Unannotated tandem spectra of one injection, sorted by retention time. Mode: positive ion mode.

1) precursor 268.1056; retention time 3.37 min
- 119.0425|5%
- 136.0610|100%
- 137.0612|12%
- 268.1081|35%

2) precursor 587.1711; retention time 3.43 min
- 152.0239|4%
- 182.0360|9%
- 191.0396|11%
- 200.0481|9%
- 201.0018|4%
- 254.0532|4%
- 263.0639|11%
- 272.0721|11%
- 344.0866|6%
- 587.1740|100%

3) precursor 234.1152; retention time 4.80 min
- 145.0886|12%
- 188.1053|4%
- 190.0878|26%
- 191.0971|54%
- 192.0936|8%
- 201.0776|5%
- 218.0806|4%
- 219.0892|63%
- 220.0927|12%
- 234.1159|100%

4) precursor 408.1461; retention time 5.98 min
- 118.0265|4%
- 122.0394|3%
- 153.0471|5%
- 157.0391|4%
- 166.0496|14%
- 175.0507|11%
- 195.0856|5%
- 217.0718|100%
- 223.0683|5%
- 232.0831|5%
- 235.0795|23%
- 241.0821|12%
- 273.0436|5%
- 311.1088|7%
- 320.1124|96%
- 321.1134|7%
- 329.1202|3%
- 408.1463|18%

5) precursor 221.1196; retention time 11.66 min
- 91.0549|5%
- 117.0682|5%
- 119.0836|4%
- 121.0647|3%
- 123.0856|5%
- 135.0768|9%
- 145.0688|5%
- 151.0759|7%
- 163.0782|8%
- 164.0864|4%
- 165.0931|3%
- 177.0890|4%
- 178.1000|5%
- 179.1044|9%
- 193.1224|11%
- 205.0854|9%
- 206.0937|5%
- 221.1204|100%

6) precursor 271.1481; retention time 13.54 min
- 159.0669|13%
- 160.0776|5%
- 199.0529|16%
- 214.0748|72%
- 215.0806|17%
- 271.1505|100%

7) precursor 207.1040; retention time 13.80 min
- 105.0651|5%
- 128.0614|10%
- 129.0659|2%
- 131.0500|7%
- 137.0595|5%
- 143.0855|6%
- 145.0672|3%
- 146.0744|3%
- 147.0786|2%
- 149.0609|2%
- 171.0802|4%
- 173.0597|3%
- 174.0675|23%
- 175.0712|4%
- 177.0572|8%
- 189.0911|17%
- 190.0929|2%
- 207.1041|100%

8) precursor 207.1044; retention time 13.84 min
- 105.0673|2%
- 119.0836|2%
- 128.0602|7%
- 131.0499|4%
- 137.0624|3%
- 143.0827|5%
- 145.0690|3%
- 146.0747|3%
- 171.0810|2%
- 173.0600|2%
- 174.0686|18%
- 175.0707|3%
- 177.0549|6%
- 178.0639|2%
- 189.0918|12%
- 190.0959|2%
- 192.0739|2%
- 207.1043|100%

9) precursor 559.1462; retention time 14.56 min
- 139.0396|100%
- 140.0409|8%
- 163.0379|5%
- 165.0456|5%
- 175.0688|3%
- 189.0517|3%
- 194.0977|3%
- 217.0475|20%
- 221.0808|4%
- 245.0464|4%
- 263.0524|5%
- 265.0761|3%
- 273.1185|4%
- 405.1336|4%
- 495.1283|5%
- 513.1415|54%
- 514.1455|13%
- 559.1437|52%

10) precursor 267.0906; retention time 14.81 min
- 119.0864|2%
- 129.0690|2%
- 132.0565|2%
- 133.0670|2%
- 147.0806|3%
- 160.0536|2%
- 175.0733|3%
- 188.0505|2%
- 189.0547|4%
- 203.0717|28%
- 204.0761|4%
- 216.0426|2%
- 221.0808|2%
- 231.0675|16%
- 232.0718|3%
- 249.0802|100%
- 250.0821|16%
- 267.0916|35%

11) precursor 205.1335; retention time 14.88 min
- 148.0088|5%
- 171.0312|7%
- 178.1206|23%
- 205.1341|100%

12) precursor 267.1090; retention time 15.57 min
- 91.0523|5%
- 93.0671|2%
- 105.0714|3%
- 107.0827|4%
- 109.0996|4%
- 119.0843|3%
- 121.0591|3%
- 122.0356|4%
- 131.0831|3%
- 135.0486|14%
- 149.0647|13%
- 162.0666|3%
- 163.0457|10%
- 167.0353|4%
- 205.0884|65%
- 206.0873|4%
- 223.0983|100%
- 224.1032|7%

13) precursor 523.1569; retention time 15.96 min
- 120.0794|19%
- 152.0709|25%
- 247.1531|10%
- 251.1463|5%
- 255.0658|10%
- 273.0764|100%
- 274.0750|20%
- 299.1397|8%
- 327.1364|12%
- 346.2186|5%
- 426.1971|13%
- 497.2757|6%
- 523.1611|5%

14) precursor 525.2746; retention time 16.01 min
- 120.0848|4%
- 152.0723|7%
- 219.1496|5%
- 255.0740|11%
- 273.0772|100%
- 274.0780|15%
- 299.1445|3%
- 346.2217|4%
- 426.2070|5%
- 523.1620|11%
- 525.2757|9%

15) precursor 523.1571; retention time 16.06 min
- 152.0777|3%
- 255.0726|4%
- 273.0760|100%
- 274.0798|19%
- 523.1600|11%

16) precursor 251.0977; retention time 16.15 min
- 91.0526|3%
- 116.0616|2%
- 119.0852|4%
- 131.0855|2%
- 147.0809|4%
- 159.0816|2%
- 162.0692|2%
- 175.0416|2%
- 190.0638|2%
- 191.0722|6%
- 203.0402|4%
- 204.0442|3%
- 205.0880|14%
- 215.0738|4%
- 218.0599|2%
- 233.0867|100%
- 234.0895|15%
- 251.0983|87%

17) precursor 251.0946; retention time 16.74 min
- 107.0471|3%
- 115.0494|3%
- 116.0597|3%
- 119.0840|4%
- 131.0841|3%
- 137.0988|4%
- 147.0805|5%
- 159.0787|3%
- 175.0393|4%
- 191.0721|8%
- 203.0389|10%
- 205.0851|17%
- 209.0850|4%
- 215.0673|4%
- 233.0830|100%
- 234.0877|12%
- 235.0829|3%
- 251.0950|96%

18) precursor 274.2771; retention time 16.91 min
- 88.0729|2%
- 102.0923|2%
- 106.0843|4%
- 255.0609|5%
- 256.2711|3%
- 274.2780|100%

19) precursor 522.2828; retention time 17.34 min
- 86.0932|3%
- 124.9999|12%
- 184.0752|100%
- 185.0763|8%
- 273.0799|2%
- 337.2694|3%
- 502.3219|1%
- 520.3401|43%

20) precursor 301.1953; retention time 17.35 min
- 172.1007|2%
- 185.1070|2%
- 186.1164|4%
- 197.1080|3%
- 198.1166|2%
- 199.1245|17%
- 200.1322|10%
- 201.1360|2%
- 211.1236|3%
- 212.1303|3%
- 213.1398|4%
- 227.1228|5%
- 240.1290|2%
- 255.1873|2%
- 256.1972|1%
- 258.1413|3%
- 283.1841|2%
- 301.1964|100%

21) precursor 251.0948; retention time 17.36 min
- 91.0518|4%
- 119.0852|9%
- 123.0770|3%
- 135.0810|4%
- 137.0943|3%
- 147.0808|7%
- 159.0822|3%
- 162.0660|4%
- 169.0614|3%
- 190.0668|4%
- 191.0681|5%
- 203.0390|7%
- 204.0400|3%
- 205.0843|14%
- 215.0730|6%
- 233.0833|100%
- 234.0873|11%
- 251.0956|76%

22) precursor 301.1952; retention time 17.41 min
- 172.1002|2%
- 185.1066|2%
- 186.1150|6%
- 197.1090|4%
- 198.1152|3%
- 199.1225|21%
- 200.1314|17%
- 201.1383|3%
- 211.1221|4%
- 212.1300|4%
- 213.1380|6%
- 227.1190|8%
- 240.1261|2%
- 255.1841|3%
- 256.1964|2%
- 258.1415|5%
- 283.1843|3%
- 301.1955|100%

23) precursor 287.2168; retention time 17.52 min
- 120.0763|9%
- 137.1135|6%
- 147.0952|7%
- 158.1015|9%
- 160.1017|22%
- 173.1148|10%
- 174.1042|5%
- 175.1209|9%
- 201.1077|12%
- 215.1194|8%
- 216.1272|7%
- 230.1755|9%
- 269.2092|5%
- 287.2166|100%

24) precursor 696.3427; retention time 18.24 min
- 83.0468|2%
- 147.1179|5%
- 239.0490|3%
- 295.1129|3%
- 337.0259|15%
- 393.0865|15%
- 394.0873|3%
- 469.1069|3%
- 525.1817|10%
- 526.1788|2%
- 581.2440|23%
- 582.2501|7%
- 583.2523|2%
- 637.3097|100%
- 638.3113|28%
- 639.3128|7%
- 659.2917|2%
- 696.3448|23%

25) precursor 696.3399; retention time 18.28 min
- 147.1191|9%
- 189.1635|3%
- 239.0505|3%
- 295.1139|3%
- 337.0264|24%
- 338.0366|3%
- 355.0481|4%
- 393.0883|14%
- 525.1818|12%
- 581.2396|23%
- 582.2497|8%
- 637.3115|100%
- 638.3136|33%
- 639.3157|5%
- 659.2800|4%
- 696.3413|19%

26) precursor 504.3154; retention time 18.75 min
- 95.0838|15%
- 107.0509|27%
- 119.0895|11%
- 133.1023|11%
- 159.1138|13%
- 161.1321|19%
- 185.1350|10%
- 187.1438|10%
- 191.0741|10%
- 201.1363|20%
- 203.1462|8%
- 255.2145|13%
- 269.2280|22%
- 297.2259|50%
- 298.2261|15%
- 436.2635|8%
- 487.2938|17%
- 504.3152|100%

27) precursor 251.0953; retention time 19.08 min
- 107.0496|5%
- 115.0555|3%
- 119.0839|7%
- 131.0868|4%
- 135.0748|3%
- 137.0945|3%
- 147.0774|6%
- 162.0693|3%
- 187.0758|4%
- 191.0717|5%
- 203.0421|3%
- 205.0839|16%
- 209.0843|5%
- 215.0695|5%
- 218.0568|4%
- 233.0822|100%
- 234.0891|12%
- 251.0959|92%

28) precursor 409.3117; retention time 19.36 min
- 155.0916|3%
- 171.1112|4%
- 182.0994|5%
- 195.1174|4%
- 197.1511|4%
- 213.1386|3%
- 241.1675|3%
- 253.1506|8%
- 254.1538|4%
- 267.1736|4%
- 268.1852|25%
- 269.1889|7%
- 409.3118|100%

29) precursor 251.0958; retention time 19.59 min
- 107.0486|3%
- 119.0849|5%
- 131.0892|4%
- 147.0808|6%
- 162.0674|4%
- 163.0713|3%
- 175.0416|4%
- 187.0707|3%
- 190.0636|4%
- 191.0727|5%
- 203.0460|3%
- 204.0429|3%
- 205.0867|17%
- 209.0802|3%
- 215.0747|3%
- 233.0854|90%
- 234.0882|10%
- 251.0964|100%

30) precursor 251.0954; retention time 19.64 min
- 91.0516|4%
- 107.0575|4%
- 119.0788|5%
- 131.0834|4%
- 135.0767|3%
- 137.0963|3%
- 159.0855|3%
- 175.0455|3%
- 187.0790|5%
- 191.0742|5%
- 203.0464|4%
- 204.0447|4%
- 205.0846|17%
- 215.0772|5%
- 218.0566|4%
- 233.0842|69%
- 234.0868|15%
- 251.0955|100%

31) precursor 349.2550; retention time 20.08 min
- 105.0696|4%
- 143.0897|8%
- 159.1130|5%
- 171.1221|5%
- 181.0987|7%
- 183.1093|9%
- 194.1156|4%
- 195.1156|4%
- 197.1232|4%
- 213.1631|5%
- 223.1508|6%
- 251.1062|7%
- 267.1735|11%
- 294.1988|8%
- 349.2557|100%

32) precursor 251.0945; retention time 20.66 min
- 107.0459|5%
- 119.0874|4%
- 131.0840|5%
- 135.0774|5%
- 145.0646|4%
- 147.0863|9%
- 163.0681|5%
- 169.0717|4%
- 187.0762|8%
- 191.0693|9%
- 203.0346|8%
- 205.0857|21%
- 206.0885|6%
- 215.0727|4%
- 218.0600|6%
- 233.0834|100%
- 234.0868|16%
- 251.0968|95%

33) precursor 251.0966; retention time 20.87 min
- 91.0506|5%
- 95.0834|5%
- 107.0576|4%
- 119.0851|11%
- 121.0760|4%
- 135.0680|5%
- 147.0727|4%
- 162.0660|8%
- 169.0728|4%
- 191.0740|9%
- 203.0354|9%
- 204.0456|7%
- 205.0854|22%
- 215.0763|6%
- 218.0611|9%
- 233.0836|100%
- 234.0885|16%
- 251.0958|98%

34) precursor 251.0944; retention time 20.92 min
- 119.0842|10%
- 131.0826|7%
- 137.0920|4%
- 141.0704|3%
- 147.0835|8%
- 149.0661|3%
- 176.0576|3%
- 187.0742|4%
- 190.0618|3%
- 191.0757|6%
- 203.0501|5%
- 205.0842|25%
- 206.0919|4%
- 209.0851|4%
- 215.0682|4%
- 233.0826|79%
- 234.0863|17%
- 251.0950|100%

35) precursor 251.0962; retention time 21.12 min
- 91.0512|5%
- 107.0764|4%
- 116.0631|5%
- 119.0881|7%
- 123.0798|4%
- 131.0854|5%
- 147.0850|8%
- 169.0783|3%
- 175.0417|3%
- 190.0636|4%
- 191.0704|11%
- 203.0436|7%
- 204.0422|7%
- 205.0869|11%
- 215.0693|4%
- 233.0838|92%
- 234.0872|17%
- 251.0956|100%

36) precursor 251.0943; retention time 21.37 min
- 91.0494|5%
- 93.0638|6%
- 107.0459|5%
- 123.0878|4%
- 131.0836|13%
- 147.0745|7%
- 163.0674|5%
- 169.0772|5%
- 190.0604|5%
- 191.0612|6%
- 195.0310|4%
- 203.0385|9%
- 205.0926|15%
- 209.0842|7%
- 215.0795|5%
- 233.0808|100%
- 234.0870|17%
- 251.0942|98%

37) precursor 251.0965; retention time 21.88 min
- 91.0539|6%
- 107.0468|5%
- 115.0477|5%
- 119.0798|10%
- 131.0857|8%
- 144.0588|6%
- 147.0825|9%
- 169.0648|4%
- 191.0681|5%
- 203.0407|10%
- 204.0416|4%
- 205.0890|17%
- 215.0716|6%
- 218.0723|4%
- 233.0857|100%
- 234.0868|13%
- 235.0783|3%
- 251.0958|100%

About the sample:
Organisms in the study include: Eurotium cristatum, Cladosporium tenuissimum, Penicillium sp., Penicillium oxalicum
Treatment: EGCG bioconversion by fungus
Medium: tea-based medium
Study: 15 fungal isolates bioconversion EGCG
